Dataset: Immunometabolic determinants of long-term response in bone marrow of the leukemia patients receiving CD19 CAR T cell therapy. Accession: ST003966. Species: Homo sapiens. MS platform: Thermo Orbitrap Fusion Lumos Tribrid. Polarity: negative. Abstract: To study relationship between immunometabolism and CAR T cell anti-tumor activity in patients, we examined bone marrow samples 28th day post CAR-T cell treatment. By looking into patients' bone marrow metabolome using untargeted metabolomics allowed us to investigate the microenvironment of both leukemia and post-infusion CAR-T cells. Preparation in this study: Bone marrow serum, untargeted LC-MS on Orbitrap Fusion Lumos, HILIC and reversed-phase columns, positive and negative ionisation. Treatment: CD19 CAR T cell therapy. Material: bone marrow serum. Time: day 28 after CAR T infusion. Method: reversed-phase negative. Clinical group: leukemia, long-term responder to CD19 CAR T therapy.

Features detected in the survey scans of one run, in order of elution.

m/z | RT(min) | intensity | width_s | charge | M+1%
365.2696 | 10.48 | 1.0e6 | 4 | - | -
392.8379 | 10.48 | 6.5e5 | 46 | - | -
590.3471 | 10.48 | 3.6e5 | 6 | - | -
640.2933 | 10.48 | 3.6e5 | 15 | - | -
718.2922 | 10.48 | 2.8e5 | 11 | - | -
599.0351 | 10.48 | 2.6e5 | 18 | - | -
369.3010 | 10.49 | 5.3e5 | 4 | - | -
879.5954 | 10.50 | 3.5e5 | 77 | - | -
615.0084 | 10.50 | 2.3e5 | 5 | - | -
510.3472 | 10.51 | 3.0e5 | 9 | - | -
277.0099 | 10.51 | 2.6e5 | 5 | - | -
541.0504 | 10.51 | 2.4e5 | 5 | - | -
216.9895 | 10.51 | 2.4e5 | 5 | - | -
951.4913 | 10.52 | 6.7e5 | 53 | - | -
636.3503 | 10.52 | 6.5e5 | 13 | - | -
558.3335 | 10.52 | 5.6e5 | 14 | - | -
714.5088 | 10.52 | 3.1e5 | 17 | - | -
953.5002 | 10.52 | 2.7e5 | 11 | - | -
372.1427 | 10.52 | 2.6e5 | 9 | - | -
571.0216 | 10.52 | 2.3e5 | 17 | - | -
872.5600 | 10.52 | 2.3e5 | 8 | - | -
243.9090 | 10.52 | 2.2e5 | 12 | - | -
414.9840 | 10.52 | 2.1e5 | 7 | - | -
878.5921 | 10.53 | 6.1e5 | 87 | - | -
557.0053 | 10.53 | 3.1e5 | 18 | - | -
443.0337 | 10.53 | 2.5e5 | 12 | - | -
423.0273 | 10.53 | 2.1e5 | 5 | - | -
243.0058 | 10.53 | 2.0e5 | 4 | - | -
591.0280 | 10.54 | 2.6e5 | 4 | - | -
325.1845 | 10.54 | 2.5e5 | 28 | - | -
330.9825 | 10.54 | 2.2e5 | 11 | - | -
353.2698 | 10.55 | 3.6e5 | 2 | - | -
639.0288 | 10.55 | 2.9e5 | 13 | - | -
128.9968 | 10.55 | 2.5e5 | 20 | - | -
514.9958 | 10.55 | 2.4e5 | 10 | - | -
581.0445 | 10.55 | 2.3e5 | 11 | - | -
551.0149 | 10.56 | 2.3e5 | 5 | - | -
465.0367 | 10.56 | 2.2e5 | 3 | - | -
625.0502 | 10.57 | 2.6e5 | 10 | - | -
185.0031 | 10.58 | 2.1e5 | 5 | - | -
475.0400 | 10.58 | 2.0e5 | 7 | - | -
483.3693 | 10.61 | 6.5e5 | 13 | - | -
339.2906 | 10.61 | 4.3e5 | 3 | - | -
462.2995 | 10.61 | 4.0e5 | 4 | - | -
345.8343 | 10.61 | 2.4e5 | 5 | - | -
277.0100 | 10.61 | 2.4e5 | 3 | - | -
525.0371 | 10.61 | 2.4e5 | 11 | - | -
516.9931 | 10.61 | 2.4e5 | 4 | - | -
372.1429 | 10.61 | 2.3e5 | 3 | - | -
391.2854 | 10.62 | 7.5e5 | 4 | - | -
243.0060 | 10.62 | 2.4e5 | 4 | - | -
159.0074 | 10.62 | 2.0e5 | 9 | - | -
300.9389 | 10.63 | 2.6e5 | 9 | - | -
224.9976 | 10.63 | 2.1e5 | 10 | - | -
470.9894 | 10.63 | 2.1e5 | 9 | - | -
178.2952 | 10.63 | 5.7e5 | 5 | - | -
417.3015 | 10.64 | 6.7e5 | 2 | - | -
369.1933 | 10.64 | 2.5e5 | 4 | - | -
575.0535 | 10.65 | 2.7e5 | 24 | - | -
614.3472 | 10.66 | 4.8e5 | 6 | - | -
609.0387 | 10.66 | 2.9e5 | 8 | - | -
537.0380 | 10.66 | 2.7e5 | 8 | - | -
769.5578 | 10.66 | 2.5e5 | 4 | - | -
872.5601 | 10.66 | 2.5e5 | 5 | - | -
953.4994 | 10.66 | 2.1e5 | 4 | - | -
607.0223 | 10.67 | 3.1e5 | 15 | - | -
553.0314 | 10.67 | 2.6e5 | 7 | - | -
422.9902 | 10.67 | 2.5e5 | 18 | - | -
216.9895 | 10.67 | 2.4e5 | 6 | - | -
581.0052 | 10.67 | 1.9e5 | 6 | - | -
441.3590 | 10.68 | 7.9e5 | 2 | - | -
545.0433 | 10.68 | 2.6e5 | 24 | - | -
495.0459 | 10.68 | 2.0e5 | 3 | - | -
285.0164 | 10.69 | 2.6e5 | 22 | - | -
437.3277 | 10.70 | 4.8e5 | 8 | - | -
328.9857 | 10.70 | 2.6e5 | 20 | - | -
573.0377 | 10.72 | 2.5e5 | 14 | - | -
451.3433 | 10.73 | 3.6e5 | 9 | - | -
154.9926 | 10.73 | 3.3e5 | 14 | - | -
525.0372 | 10.73 | 2.7e5 | 5 | - | -
609.0179 | 10.73 | 2.1e5 | 5 | - | -
675.0460 | 10.74 | 3.4e5 | 15 | - | -
491.3743 | 10.75 | 2.7e5 | 2 | - | -
509.3848 | 10.76 | 4.5e5 | 6 | - | -
431.3171 | 10.77 | 5.4e5 | 4 | - | -
261.9140 | 10.77 | 4.4e5 | 87 | - | -
277.0100 | 10.77 | 2.9e5 | 14 | - | -
317.0230 | 10.77 | 2.8e5 | 8 | - | -
530.3255 | 10.78 | 6.5e5 | 9 | - | -
597.0557 | 10.78 | 3.5e5 | 61 | - | -
639.0287 | 10.78 | 2.9e5 | 8 | - | -
330.9826 | 10.78 | 2.6e5 | 7 | - | -
393.3010 | 10.79 | 5.1e5 | 3 | - | -
551.0151 | 10.79 | 2.5e5 | 9 | - | -
535.4007 | 10.80 | 7.4e5 | 4 | - | -
489.3587 | 10.80 | 6.4e5 | 11 | - | -
526.9962 | 10.80 | 2.7e5 | 10 | - | -
647.0518 | 10.80 | 2.6e5 | 9 | - | -
581.0445 | 10.80 | 2.6e5 | 6 | - | -
188.9979 | 10.80 | 4.3e5 | 47 | - | -
178.2951 | 10.81 | 7.0e5 | 8 | - | -
369.1740 | 10.81 | 5.2e5 | 21 | - | -
548.9991 | 10.81 | 2.8e5 | 10 | - | -
171.0073 | 10.81 | 2.7e5 | 6 | - | -
297.0168 | 10.83 | 2.9e5 | 5 | - | -
221.0039 | 10.83 | 2.6e5 | 16 | - | -
383.0316 | 10.83 | 2.8e5 | 4 | - | -
605.0263 | 10.83 | 2.6e5 | 4 | - | -
621.0382 | 10.84 | 4.1e5 | 9 | - | -
128.9967 | 10.84 | 4.0e5 | 27 | - | -
273.1343 | 10.84 | 2.9e5 | 3 | - | -
402.9842 | 10.84 | 2.8e5 | 6 | - | -
495.0462 | 10.84 | 2.6e5 | 5 | - | -
243.0060 | 10.84 | 2.6e5 | 10 | - | -
443.3173 | 10.85 | 8.4e5 | 4 | - | -
571.0023 | 10.85 | 2.5e5 | 8 | - | -
306.9824 | 10.87 | 4.0e5 | 28 | - | -
503.0339 | 10.87 | 3.6e5 | 14 | - | -
475.0403 | 10.87 | 2.8e5 | 6 | - | -
599.0147 | 10.87 | 2.7e5 | 3 | - | -
792.5323 | 10.88 | 7.5e5 | 60 | 1 | 53
531.0471 | 10.88 | 3.9e5 | 11 | - | -
192.9894 | 10.89 | 3.3e5 | 30 | - | -
451.1640 | 10.92 | 8.3e5 | 2 | - | -
573.0377 | 10.92 | 3.3e5 | 5 | - | -
344.9792 | 10.92 | 3.2e5 | 9 | - | -
597.0556 | 10.92 | 3.1e5 | 5 | - | -
540.3311 | 10.93 | 1.2e6 | 19 | - | -
190.9936 | 10.94 | 4.0e5 | 45 | - | -
492.9932 | 10.94 | 3.6e5 | 11 | - | -
538.9963 | 10.94 | 3.0e5 | 5 | - | -
613.0311 | 10.95 | 3.6e5 | 5 | - | -
192.9894 | 10.96 | 3.7e5 | 3 | - | -
526.9966 | 10.96 | 3.5e5 | 6 | - | -
224.9980 | 10.96 | 3.3e5 | 18 | - | -
473.0432 | 10.96 | 3.1e5 | 8 | - | -
185.0030 | 10.96 | 2.5e5 | 5 | - | -
205.0092 | 10.97 | 4.2e5 | 35 | - | -
366.9830 | 10.97 | 3.2e5 | 39 | - | -
287.0322 | 10.97 | 2.6e5 | 6 | - | -
541.3348 | 10.98 | 3.5e5 | 8 | - | -
277.0101 | 10.98 | 3.1e5 | 2 | - | -
439.3434 | 10.99 | 7.0e5 | 7 | - | -
599.0149 | 11.00 | 4.2e5 | 3 | - | -
212.9978 | 11.00 | 3.8e5 | 28 | - | -
515.0338 | 11.00 | 3.6e5 | 29 | - | -
221.0039 | 11.00 | 3.2e5 | 6 | - | -
510.2533 | 11.01 | 7.6e5 | 30 | - | -
661.0311 | 11.01 | 4.7e5 | 33 | - | -
503.0344 | 11.01 | 4.5e5 | 12 | - | -
625.0503 | 11.01 | 4.2e5 | 39 | - | -
550.9957 | 11.01 | 4.1e5 | 27 | - | -
402.9840 | 11.01 | 4.0e5 | 6 | - | -
439.0402 | 11.01 | 3.9e5 | 8 | - | -
455.0342 | 11.01 | 3.7e5 | 13 | - | -
571.0221 | 11.01 | 3.7e5 | 31 | - | -
480.3099 | 11.01 | 3.7e5 | 10 | - | -
482.9898 | 11.01 | 3.4e5 | 21 | - | -
317.0233 | 11.01 | 3.0e5 | 8 | - | -
118.9267 | 11.02 | 7.4e5 | 8 | - | -
571.0411 | 11.02 | 5.2e5 | 53 | - | -
448.9867 | 11.02 | 4.5e5 | 19 | - | -
173.0030 | 11.02 | 4.1e5 | 36 | - | -
441.0368 | 11.02 | 3.8e5 | 9 | - | -
627.0292 | 11.02 | 3.8e5 | 15 | - | -
639.0292 | 11.02 | 3.3e5 | 7 | - | -
463.3435 | 11.03 | 1.1e6 | 6 | - | -
427.1637 | 11.03 | 7.0e5 | 3 | - | -
136.8917 | 11.03 | 6.3e5 | 5 | - | -
419.3172 | 11.03 | 6.1e5 | 8 | - | -
651.0274 | 11.03 | 4.8e5 | 25 | - | -
427.0403 | 11.03 | 4.6e5 | 29 | - | -
541.0508 | 11.03 | 4.5e5 | 16 | - | -
524.9994 | 11.03 | 4.5e5 | 33 | - | -
553.0319 | 11.03 | 4.2e5 | 10 | - | -
128.9285 | 11.03 | 4.2e5 | 8 | - | -
551.0155 | 11.03 | 4.1e5 | 24 | - | -
591.0484 | 11.03 | 4.1e5 | 11 | - | -
575.0353 | 11.03 | 4.0e5 | 4 | - | -
423.0274 | 11.03 | 3.9e5 | 14 | - | -
581.0447 | 11.03 | 3.8e5 | 14 | - | -
407.0335 | 11.03 | 3.7e5 | 3 | - | -
387.2025 | 11.03 | 3.6e5 | 6 | - | -
559.4736 | 11.03 | 3.6e5 | 4 | - | -
528.9934 | 11.03 | 3.5e5 | 11 | - | -
483.3694 | 11.03 | 3.1e5 | 12 | - | -
453.3593 | 11.04 | 6.9e5 | 4 | - | -
259.0823 | 11.04 | 5.7e5 | 16 | - | -
519.4055 | 11.04 | 5.3e5 | 18 | - | -
599.0355 | 11.04 | 4.9e5 | 10 | - | -
329.1608 | 11.04 | 4.9e5 | 8 | - | -
369.1932 | 11.04 | 4.3e5 | 20 | - | -
142.9290 | 11.04 | 4.2e5 | 8 | - | -
343.1400 | 11.04 | 3.9e5 | 8 | - | -
587.0361 | 11.04 | 3.9e5 | 5 | - | -
675.0466 | 11.04 | 3.5e5 | 9 | - | -
543.0467 | 11.05 | 7.6e5 | 55 | - | -
395.0332 | 11.05 | 4.7e5 | 19 | - | -
493.3900 | 11.05 | 4.2e5 | 5 | - | -
557.0057 | 11.05 | 4.0e5 | 23 | - | -
